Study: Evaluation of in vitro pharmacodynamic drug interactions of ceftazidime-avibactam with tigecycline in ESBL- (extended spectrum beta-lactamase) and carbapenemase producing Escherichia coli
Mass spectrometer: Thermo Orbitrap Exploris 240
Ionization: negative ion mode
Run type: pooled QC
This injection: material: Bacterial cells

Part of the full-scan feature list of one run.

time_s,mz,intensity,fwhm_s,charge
42,163.063,3.0e5,2,-
42,186.079,3.0e5,2,-
42,567.511,2.8e5,4,1
42,539.479,2.3e5,3,-
42,198.079,2.1e5,3,-
42,172.063,2.0e5,2,-
42,200.094,2.0e5,2,-
42,477.468,1.8e5,3,-
42,397.239,1.8e5,4,-
42,577.593,1.6e5,3,-
42,625.505,1.5e5,3,-
42,173.083,1.5e5,2,-
42,848.534,1.5e5,3,-
42,210.079,1.4e5,3,-
42,513.489,1.4e5,3,-
42,453.236,1.4e5,2,-
42,189.078,1.2e5,3,-
42,555.536,1.2e5,3,-
42,441.395,1.1e5,3,-
42,483.417,1.0e5,3,-
43,409.406,2.1e6,6,1
43,407.390,1.8e6,6,1
43,250.145,1.6e6,7,-
43,451.452,1.2e6,7,1
43,314.078,1.1e6,6,-
43,489.278,1.0e6,7,1
43,455.317,8.9e5,7,1
43,493.499,8.4e5,6,-
43,349.242,6.5e5,5,-
43,465.468,6.4e5,5,-
43,351.327,6.3e5,7,-
43,310.275,6.2e5,4,-
43,396.219,5.7e5,5,-
43,481.332,4.8e5,4,-
43,366.338,4.6e5,4,-
43,437.241,4.4e5,9,-
43,535.546,3.9e5,4,1
43,379.359,3.1e5,6,-
43,507.515,2.8e5,3,-
43,450.440,2.6e5,4,-
43,359.317,2.5e5,4,-
43,347.227,2.4e5,3,-
43,529.317,2.3e5,4,-
43,437.437,2.3e5,3,-
43,368.235,2.1e5,3,-
43,403.343,2.0e5,3,-
43,399.349,1.7e5,3,-
43,428.208,1.6e5,4,-
43,313.286,1.2e5,3,-
43,445.390,1.0e5,3,-
43,423.421,9.8e5,7,-
43,714.452,8.1e5,3,1
43,353.343,7.4e5,7,-
43,412.344,6.2e5,7,-
43,489.324,5.7e5,4,1
43,299.026,5.2e5,10,-
43,381.247,5.2e5,6,-
43,423.385,5.1e5,6,-
43,243.180,4.9e5,8,-
43,428.375,3.7e5,4,-
43,352.213,3.4e5,6,-
43,341.180,3.4e5,4,-
43,443.374,3.4e5,4,-
43,119.017,3.2e5,27,-
43,533.530,2.8e5,3,-
43,471.442,2.4e5,3,-
43,447.239,1.9e5,3,-
43,457.390,1.6e5,2,-
43,270.208,1.3e5,3,-
44,365.343,2.3e6,7,1
44,337.206,2.3e6,6,-
44,381.374,1.8e6,6,1
44,353.216,1.6e6,7,1
44,379.253,1.4e6,4,-
44,420.251,1.3e6,7,1
44,321.211,1.2e6,7,-
44,417.323,1.1e6,6,1
44,700.436,1.1e6,6,1
44,91.022,9.7e5,6,-
44,389.292,8.2e5,7,-
44,373.046,7.2e5,6,-
44,402.232,6.9e5,6,-
44,443.248,5.8e5,4,-
44,491.483,5.4e5,6,-
44,317.140,5.3e5,6,-
44,453.395,5.3e5,6,-
44,430.264,4.1e5,5,-
44,372.313,3.8e5,6,-
44,322.166,3.7e5,5,-
44,428.338,3.7e5,4,-
44,442.391,3.0e5,4,-
44,262.181,2.7e5,2,-
44,761.497,2.4e5,4,-
44,343.322,1.9e5,4,-
44,345.244,1.8e5,3,-
44,327.164,1.8e5,4,-
44,381.232,1.5e6,6,1
44,309.280,1.4e6,7,1
44,157.124,1.4e6,7,1
44,255.223,1.3e6,5,-
44,658.516,1.3e6,5,-
44,233.191,8.3e5,5,-
44,167.144,7.8e5,6,-
44,640.400,6.9e5,5,-
44,377.237,6.9e5,3,-
44,567.536,6.6e5,6,-
44,367.232,6.4e5,6,-
44,403.235,6.2e5,7,-
44,408.207,4.4e5,6,-
44,320.162,4.4e5,4,-
44,668.431,3.7e5,5,-
44,222.158,3.7e5,3,-
44,271.255,3.7e5,6,-
44,656.501,3.6e5,7,-
44,246.150,2.9e5,4,-
44,387.276,2.8e5,6,-
44,86.000,2.7e5,2,-
44,357.302,2.5e5,4,-
44,359.281,2.2e5,4,-
45,295.264,2.2e6,6,1
45,224.028,1.6e6,6,-
45,297.047,1.5e6,7,-
45,337.312,1.3e6,6,1
45,397.227,1.0e6,6,-
45,249.150,8.8e5,5,-
45,410.222,8.7e5,7,-
45,449.437,7.9e5,7,-
45,425.258,7.8e5,6,-
45,381.338,6.2e5,6,-
45,406.235,5.8e5,6,-
45,254.140,5.7e5,8,-
45,355.322,5.3e5,7,-
45,298.166,4.6e5,4,-
45,70.817,4.4e5,4,-
45,317.270,3.9e5,4,-
45,401.328,3.8e5,8,-
45,396.349,3.7e5,5,-
45,373.260,3.3e5,6,-
45,343.286,2.7e5,4,-
45,219.176,2.5e5,2,-
45,333.265,2.4e5,7,-
46,537.489,1.1e6,5,1
46,419.230,9.5e5,7,1
46,686.420,7.0e5,6,-
46,461.294,5.9e5,5,-
46,441.253,5.6e5,7,-
46,565.520,4.6e5,5,-
46,415.307,4.2e5,9,-
46,299.081,3.0e5,5,-
46,295.175,2.8e5,4,-
46,70.313,2.6e5,4,-
46,235.134,2.6e5,7,-
46,248.166,2.0e6,6,1
46,630.485,1.9e6,6,1
46,351.221,1.5e6,6,-
46,511.473,1.3e6,4,-
46,353.307,8.7e5,7,1
46,509.458,8.4e5,4,-
46,191.108,5.8e5,6,-
46,345.229,5.3e5,9,-
46,299.202,4.9e5,4,-
46,628.469,4.2e5,5,-
46,298.047,4.0e5,6,-
46,183.011,3.9e5,5,-
46,87.045,3.3e5,54,-
46,495.300,3.2e5,4,-
46,237.150,2.9e5,7,-
46,553.520,2.6e5,4,-
46,637.359,2.5e5,4,-
47,212.138,1.4e6,7,-
47,539.505,1.4e6,5,1
47,323.169,9.2e5,4,-
47,301.217,8.9e5,6,-
47,337.185,8.8e5,6,-
47,63.809,7.6e5,6,-
47,403.250,7.4e5,5,-
47,659.519,6.5e5,5,-
47,199.134,5.0e5,9,-
47,295.166,4.6e5,4,-
47,303.233,4.3e5,6,-
47,743.486,4.1e5,6,-
47,412.219,4.1e5,5,-
47,417.212,3.7e5,7,-
47,349.205,2.9e5,5,-
47,193.087,2.1e6,6,-
47,275.223,6.3e5,5,-
47,249.186,6.0e5,6,-
47,771.517,5.5e5,5,-
47,247.170,5.0e5,9,-
47,79.956,4.2e5,6,-
47,283.110,4.1e5,2,-
47,333.229,3.5e5,5,-
47,355.286,3.1e5,5,-
48,759.517,1.8e6,6,1
48,116.907,1.0e6,12,-
48,652.436,8.0e5,5,-
48,361.188,6.9e5,7,-
48,251.202,6.1e5,5,-
48,149.010,5.1e5,11,-
48,169.087,5.1e5,6,-
